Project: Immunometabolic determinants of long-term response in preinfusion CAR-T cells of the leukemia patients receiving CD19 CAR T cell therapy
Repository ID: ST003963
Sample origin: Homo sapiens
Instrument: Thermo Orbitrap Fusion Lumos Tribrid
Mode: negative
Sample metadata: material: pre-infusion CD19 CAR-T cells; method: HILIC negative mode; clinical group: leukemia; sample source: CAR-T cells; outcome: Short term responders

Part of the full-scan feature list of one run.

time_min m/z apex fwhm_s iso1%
5.75 154.9284 3.2e4 16 -
5.75 177.9132 2.6e4 2 -
5.76 128.9993 1.9e5 8 -
5.76 261.8924 1.0e5 6 -
5.76 256.8220 7.2e4 6 -
5.76 266.9243 3.6e4 4 -
5.76 280.9873 2.9e4 10 -
5.76 130.9963 1.2e5 8 -
5.76 227.0232 1.0e5 6 -
5.76 315.8335 3.1e4 2 -
5.77 413.0860 6.7e4 5 -
5.77 317.0590 5.7e4 6 -
5.77 415.0831 4.7e4 5 -
5.77 507.1156 4.4e4 5 -
5.77 250.0479 4.2e4 8 -
5.77 509.1125 4.0e4 5 -
5.77 97.9651 3.0e4 10 -
5.77 505.1188 2.9e4 5 -
5.78 297.8229 1.4e5 5 14
5.78 319.0559 7.5e4 6 -
5.78 182.9887 7.0e4 77 -
5.78 411.0889 3.9e4 5 -
5.78 321.0530 3.9e4 5 -
5.79 263.9401 5.4e4 4 -
5.79 333.7998 5.2e4 5 -
5.79 215.0146 4.5e4 5 -
5.79 282.9847 4.1e4 11 -
5.80 72.9931 2.9e5 114 -
5.80 212.9280 5.2e4 5 -
5.80 265.0748 3.1e4 27 -
5.80 185.0124 2.6e4 3 -
5.81 227.0593 6.9e4 4 -
5.81 221.0308 6.0e4 4 -
5.81 197.0934 3.0e4 36 -
5.81 251.9813 3.0e4 5 -
5.82 250.9816 2.7e5 5 -
5.82 148.9913 4.6e4 5 -
5.83 209.9340 1.8e5 6 12
5.83 252.9786 1.1e5 5 -
5.83 235.9537 1.1e5 5 -
5.83 262.9896 8.6e4 4 -
5.83 272.8832 6.9e4 4 -
5.83 336.8988 5.4e4 6 -
5.83 255.8805 3.1e4 5 -
5.83 312.9086 2.8e4 14 -
5.83 290.9057 2.6e4 4 -
5.84 288.9090 2.6e5 5 -
5.84 287.9116 9.5e4 4 -
5.84 268.9014 5.3e4 4 -
5.84 289.9085 3.4e4 17 -
5.84 278.0006 3.4e4 4 -
5.84 291.8573 2.8e4 5 -
5.85 243.9680 6.7e4 15 -
5.87 189.0341 1.2e5 7 -
5.87 155.0464 6.5e4 10 -
5.87 256.8220 3.1e4 3 -
5.88 259.8162 1.8e5 4 -
5.88 197.8083 1.3e5 6 -
5.88 117.9287 1.0e5 37 -
5.88 195.8112 7.7e4 6 -
5.88 261.8924 7.3e4 4 -
5.88 227.1038 7.2e4 5 -
5.88 219.8455 6.8e4 4 -
5.88 215.8768 6.3e4 8 -
5.88 199.8055 5.8e4 5 -
5.88 160.9357 5.3e4 9 -
5.88 221.8424 5.1e4 3 -
5.88 315.8336 4.7e4 5 -
5.88 156.0014 3.6e4 47 -
5.88 263.8895 3.5e4 4 -
5.88 258.8191 3.1e4 3 -
5.88 253.8269 3.1e4 3 -
5.88 214.8796 2.9e4 6 -
5.88 241.9025 2.7e4 5 -
5.88 157.8629 2.6e4 5 -
5.89 177.9033 7.4e4 7 -
5.89 317.8307 3.0e4 4 -
5.90 213.8797 1.7e5 7 -
5.90 152.8838 7.8e4 14 -
5.90 71.0138 3.5e4 35 -
5.91 186.0773 1.0e5 6 -
5.91 150.8867 8.0e4 13 -
5.91 184.9381 5.5e4 24 -
5.91 114.9341 4.7e4 38 -
5.91 201.0772 4.6e4 28 -
5.91 293.0029 4.0e4 20 -
5.91 202.0505 3.0e4 6 -
5.92 118.9270 2.7e4 28 -
5.93 73.0295 2.1e5 77 -
5.93 317.0646 3.7e4 16 -
5.94 115.0037 2.4e5 36 -
5.94 268.8010 1.4e5 10 -
5.94 266.8039 1.0e5 9 -
5.94 210.8421 7.6e4 10 -
5.94 255.9268 3.7e4 9 -
5.94 198.9546 3.0e4 10 -
5.94 244.8929 3.0e4 13 -
5.94 99.9258 6.6e4 30 -
5.94 284.7750 3.5e4 8 -
5.94 328.7568 2.7e4 10 -
5.94 186.9336 2.6e4 23 -
5.95 119.9470 2.2e5 29 -
5.95 208.8450 5.7e4 10 -
5.95 242.8966 4.4e4 14 -
5.95 187.8613 3.5e4 10 -
5.96 270.7981 1.1e5 8 -
5.96 212.8393 3.7e4 10 -
5.96 272.7951 3.4e4 8 -
5.96 255.8806 2.8e4 5 -
5.97 121.9441 8.1e4 28 -
5.97 172.8305 7.4e4 9 -
5.97 293.8230 3.2e4 10 -
5.97 174.8286 3.0e4 9 -
5.98 194.9061 1.5e5 30 -
5.98 170.8332 1.3e5 11 -
5.98 168.8362 7.9e4 9 -
5.98 326.7597 3.5e4 9 -
5.99 218.1033 1.1e5 11 -
5.99 295.8199 3.7e4 11 -
5.99 177.0205 2.7e4 34 -
6.00 148.9801 3.4e4 11 -
6.01 364.8894 7.4e4 22 -
6.01 165.0789 7.2e4 4 -
6.01 366.8864 3.6e4 22 -
6.01 174.0022 2.9e4 4 -
6.02 225.0194 2.2e5 3 -
6.02 227.0165 2.2e5 3 -
6.02 171.9469 1.4e5 14 -
6.02 171.0275 1.3e5 8 -
6.02 252.0383 1.1e5 3 -
6.02 129.9944 1.0e5 4 -
6.02 146.9831 1.0e5 9 -
6.02 229.0135 7.7e4 3 -
6.02 131.9915 6.9e4 3 -
6.02 262.9895 6.7e4 4 -
6.02 254.0354 6.4e4 4 -
6.02 268.9014 5.5e4 23 -
6.02 157.0135 5.4e4 3 -
6.02 201.0384 4.7e4 4 -
6.02 227.0592 3.3e4 3 -
6.02 306.9792 2.7e4 2 -
6.03 277.0886 1.8e5 5 11
6.03 257.9836 1.6e5 6 -
6.03 91.0302 1.4e5 32 -
6.03 279.0574 3.0e4 3 -
6.04 111.0201 2.9e5 54 -
6.04 202.4717 4.1e4 3 -
6.04 112.9891 3.3e4 22 -
6.04 320.0190 3.0e4 4 -
6.04 165.0896 3.0e4 10 -
6.04 359.0919 2.9e4 4 -
6.04 202.0612 2.0e5 10 -
6.04 201.6834 6.4e4 11 -
6.04 133.0521 3.9e4 27 -
6.04 123.0220 2.9e4 29 -
6.04 287.9782 2.7e4 3 -
6.04 220.8870 2.6e4 33 -
6.05 298.9421 3.1e4 9 -
6.05 270.8984 2.6e4 23 -
6.06 166.0720 7.8e4 8 -
6.06 87.0200 6.2e4 11 -
6.06 334.0344 4.5e4 7 -
6.06 362.9956 4.3e4 5 -
6.06 432.9538 3.8e4 11 -
6.06 364.9925 2.7e4 4 -
6.06 164.7837 2.7e4 7 -
6.07 339.0400 1.3e5 10 20
6.07 290.9688 1.3e5 8 16
6.07 394.0555 1.2e5 7 26
6.07 261.0628 1.1e5 9 -
6.07 305.0368 7.3e4 8 -
6.07 341.9661 5.2e4 14 -
6.07 303.1099 4.7e4 9 -
6.07 267.0654 4.7e4 9 -
6.07 302.0550 3.8e4 12 -
6.07 285.0990 3.6e4 7 -
6.07 203.0821 3.2e4 6 -
6.07 268.9632 3.1e4 18 -
6.07 245.9837 2.9e4 15 -
6.07 493.1015 2.7e4 6 -
6.08 116.0254 2.2e5 228 -
6.08 285.9998 1.4e5 14 -
6.08 116.0100 1.2e5 3 -
6.08 435.1425 1.2e5 6 20
6.08 202.0572 9.5e4 5 -
6.08 323.0644 5.9e4 9 -
6.08 517.1455 5.0e4 5 -
6.08 300.9389 3.7e4 7 -
6.08 246.0748 3.5e4 7 -
6.08 167.0360 3.5e4 153 -
6.08 181.0701 3.2e4 4 -
6.09 165.0813 2.4e5 3 10
6.09 165.0830 2.4e5 8 10
6.09 202.1024 5.6e4 13 -
6.09 113.9890 5.0e4 63 -
6.10 165.0848 1.8e5 3 13
6.10 165.0874 8.4e4 5 -
6.10 289.9992 5.3e4 10 -
6.10 147.0452 2.6e4 8 -
6.11 329.0813 1.8e5 9 13
